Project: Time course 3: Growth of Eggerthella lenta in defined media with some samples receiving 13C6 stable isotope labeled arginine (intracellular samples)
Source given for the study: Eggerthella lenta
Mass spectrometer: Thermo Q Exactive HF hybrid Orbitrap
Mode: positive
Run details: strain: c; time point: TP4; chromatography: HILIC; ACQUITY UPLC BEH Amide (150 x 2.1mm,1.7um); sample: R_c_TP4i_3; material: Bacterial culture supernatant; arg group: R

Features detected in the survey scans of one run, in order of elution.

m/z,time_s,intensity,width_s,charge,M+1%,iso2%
197.1675,572,6.9e4,9,-,-,-
90.0551,572,4.2e5,9,-,-,-
214.0293,572,2.7e5,6,-,-,-
169.0946,572,1.8e5,3,-,-,-
176.1036,572,1.3e5,4,-,-,-
119.0856,572,7.7e4,18,-,-,-
146.0270,572,5.4e4,4,-,-,-
215.1502,572,5.3e4,5,-,-,-
134.0812,572,4.3e4,3,-,-,-
106.0498,572,4.2e4,10,-,-,-
141.1388,572,4.1e4,17,-,-,-
89.0710,573,4.5e4,3,-,-,-
540.3315,573,4.4e4,7,-,-,-
128.0820,573,4.3e4,5,-,-,-
88.0758,574,2.0e5,8,-,-,-
213.2132,574,1.5e5,24,-,-,-
145.1701,574,8.9e4,14,-,-,-
196.1517,574,5.5e4,22,-,-,-
98.0602,574,1.5e5,6,-,-,-
121.0874,574,1.1e5,7,-,-,-
132.6674,574,8.5e4,4,-,-,-
133.5297,574,8.0e4,6,-,-,-
159.0267,574,6.1e4,10,-,-,-
196.2208,574,5.8e4,14,-,-,-
223.9882,574,5.6e4,4,-,-,-
116.4226,574,5.3e4,4,-,-,-
228.2330,574,4.4e4,3,-,-,-
100.0775,574,4.4e4,6,-,-,-
195.1223,574,4.3e4,10,-,-,-
97.0761,575,5.0e5,5,-,-,-
155.0791,575,4.2e5,7,1,10,-
214.0355,575,2.3e5,5,-,-,-
138.1142,575,1.6e5,4,-,-,-
483.1238,575,1.4e5,5,-,-,-
417.0836,575,1.3e5,5,-,-,-
321.1069,575,6.7e4,5,-,-,-
60.0640,575,6.3e4,5,-,-,-
159.1211,575,4.6e4,9,-,-,-
214.1124,575,2.5e5,6,-,-,-
214.1500,575,2.3e5,5,-,-,-
385.1462,575,1.6e5,4,-,-,-
628.3839,575,5.9e4,10,-,-,-
133.5320,575,4.3e4,3,-,-,-
116.4246,575,4.2e4,3,-,-,-
319.1067,576,6.7e4,4,-,-,-
439.0653,576,3.7e4,4,-,-,-
133.1046,577,5.1e5,8,-,-,-
214.0334,577,3.7e5,36,-,-,-
133.1063,577,2.3e5,4,-,-,-
115.0898,577,1.7e5,5,-,-,-
115.0925,577,1.2e5,5,-,-,-
233.0222,577,9.8e4,5,-,-,-
78.0422,577,6.0e4,16,-,-,-
214.1437,577,2.2e5,9,-,-,-
140.9957,577,9.6e4,9,-,-,-
157.1336,577,4.3e4,20,-,-,-
284.9937,578,8.2e4,8,-,-,-
373.0151,578,5.5e4,8,-,-,-
191.1146,579,7.8e4,4,-,-,-
95.0492,579,3.7e5,34,-,-,-
88.0758,579,2.3e5,3,-,-,-
158.0242,579,1.4e5,7,-,-,-
214.9774,579,1.1e5,18,-,-,-
213.2075,579,1.1e5,18,-,-,-
282.0580,579,9.9e4,3,-,-,-
382.9709,579,8.5e4,7,-,-,-
135.0805,579,8.2e4,14,-,-,-
134.0812,579,5.8e4,10,-,-,-
198.1769,580,2.1e5,12,-,-,-
140.9960,580,2.1e5,4,-,-,-
106.0863,580,1.0e5,11,-,-,-
384.9714,580,5.0e4,7,-,-,-
192.1016,580,3.9e4,7,-,-,-
288.9894,580,3.8e4,3,-,-,-
143.9592,580,2.7e5,9,-,-,-
214.1225,580,1.2e5,14,-,-,-
286.9939,580,8.6e4,5,-,-,-
98.9614,580,7.2e4,9,-,-,-
142.9914,580,7.0e4,8,-,-,-
196.1836,580,7.0e4,4,-,-,-
114.9563,580,5.0e4,6,-,-,-
214.1088,581,3.6e5,4,-,-,-
214.0300,581,3.0e5,4,1,12,-
139.9881,581,2.4e5,6,-,-,-
196.1803,581,1.5e5,6,-,-,-
145.9547,581,1.1e5,9,-,-,-
141.9836,581,8.4e4,12,-,-,-
293.9078,581,8.3e4,13,-,-,-
116.9719,581,7.3e4,8,-,-,-
295.9034,581,3.8e4,8,-,-,-
350.8580,581,3.8e4,9,-,-,-
236.9568,582,1.1e5,15,-,-,-
161.9698,582,7.3e4,11,-,-,-
214.0499,582,7.0e4,17,-,-,-
118.0690,582,5.3e4,6,-,-,-
214.1315,582,5.7e4,5,-,-,-
106.0497,583,4.8e4,7,-,-,-
218.0844,583,3.8e4,10,-,-,-
61.0399,584,1.5e5,72,-,-,-
119.0856,584,7.1e4,12,-,-,-
231.1109,584,1.6e5,7,-,-,-
260.1512,584,4.2e4,6,-,-,-
178.0353,584,3.8e4,44,-,-,-
348.8578,585,9.7e4,13,-,-,-
125.0711,585,8.9e4,83,-,-,-
664.1186,585,6.0e4,3,-,-,-
238.9518,585,3.8e4,8,-,-,-
87.0918,585,5.0e5,7,-,-,-
90.0551,585,4.6e5,8,-,-,-
95.0492,585,3.9e5,13,-,-,-
196.1657,585,3.6e5,4,-,-,-
88.0758,585,2.3e5,12,-,-,-
198.1769,585,2.3e5,15,-,-,-
142.9482,585,1.7e5,14,-,-,-
100.1122,585,1.6e5,46,-,-,-
138.0916,585,1.3e5,26,-,-,-
370.8399,585,8.8e4,11,-,-,-
139.0503,585,6.7e4,15,-,-,-
195.1228,585,5.8e4,8,-,-,-
150.1127,585,4.6e4,45,-,-,-
196.1530,586,5.8e4,6,-,-,-
262.9076,586,4.2e4,8,-,-,-
148.1122,586,4.1e4,15,-,-,-
214.1531,587,5.4e4,6,-,-,-
220.8915,587,5.1e4,13,-,-,-
313.8890,587,4.0e4,10,-,-,-
214.0362,587,1.5e5,3,-,-,-
111.0918,588,2.1e5,22,-,-,-
291.9069,588,1.4e5,12,-,-,-
116.0819,588,1.4e5,4,-,-,-
214.1384,588,4.9e4,5,-,-,-
272.8628,589,4.1e4,8,-,-,-
60.0446,589,4.3e5,4,-,-,-
105.0448,590,2.1e5,44,-,-,-
136.0619,590,1.6e5,15,-,-,-
196.1561,590,8.3e4,15,-,-,-
198.1958,590,6.5e4,6,-,-,-
214.3112,590,4.3e4,7,-,-,-
562.8456,590,4.0e4,10,-,-,-
392.8219,590,3.8e4,7,-,-,-
214.1498,590,2.5e5,5,-,-,-
214.0672,590,2.5e5,4,-,-,-
196.1801,590,1.5e5,11,-,-,-
231.1303,590,6.3e4,5,-,-,-
214.1328,590,5.0e4,6,-,-,-
214.0559,591,1.1e5,12,-,-,-
197.1678,591,8.8e4,16,-,-,-
159.0265,591,5.7e4,4,-,-,-
196.1784,592,1.1e5,6,-,-,-
118.0689,592,5.2e4,29,-,-,-
87.0918,593,4.1e5,10,-,-,-
60.0446,593,3.5e5,4,-,-,-
214.9717,593,1.7e5,12,-,-,-
215.0800,593,8.1e4,4,-,-,-
214.0703,593,4.0e5,6,-,-,-
213.2073,593,9.7e4,10,-,-,-
196.1522,593,7.3e4,33,-,-,-
608.0900,593,6.0e4,2,-,-,-
198.1956,593,5.8e4,5,-,-,-
288.1964,593,3.9e4,13,-,-,-
214.1122,594,2.4e5,9,-,-,-
214.1437,594,2.0e5,6,-,-,-
157.0837,594,5.1e4,16,-,-,-
156.0769,594,5.8e5,4,-,-,-
263.0133,594,5.6e5,4,-,-,-
90.0551,594,4.8e5,4,-,-,-
70.0652,594,2.7e5,5,-,-,-
176.1164,594,9.0e4,3,-,-,-
392.9279,594,8.5e4,3,-,-,-
294.9505,594,8.1e4,2,-,-,-
60.2568,594,7.4e4,3,-,-,-
60.2578,594,7.2e4,3,-,-,-
122.0813,594,6.5e4,6,-,-,-
265.0090,594,6.1e4,4,-,-,-
110.0714,594,5.9e4,3,-,-,-
284.9951,594,5.5e4,2,-,-,-
158.0347,594,4.9e4,7,-,-,-
490.9053,594,4.9e4,3,-,-,-
216.0733,594,4.9e4,8,-,-,-
414.9100,594,3.8e4,2,-,-,-
176.1034,595,1.9e5,4,-,-,-
214.0411,595,6.9e4,12,-,-,-
159.0765,595,5.9e4,4,-,-,-
214.0602,596,1.7e5,5,-,-,-
214.1155,596,1.4e5,12,-,-,-
214.1293,596,8.1e4,6,-,-,-
60.0446,596,4.3e5,5,-,-,-
214.0480,596,1.1e5,8,-,-,-
214.1266,596,9.0e4,12,-,-,-
234.9477,596,6.9e4,6,-,-,-
159.0266,596,6.5e4,6,-,-,-
214.0358,597,1.6e5,4,-,-,-
196.1799,597,1.5e5,9,-,-,-
228.2321,598,4.3e4,24,-,-,-
70.0653,598,2.3e5,9,-,-,-
61.0398,598,1.4e5,5,-,-,-
142.9387,598,1.3e5,5,-,-,-
370.8303,598,4.4e4,5,-,-,-
291.8979,598,4.4e4,8,-,-,-
154.0445,599,4.0e4,32,-,-,-
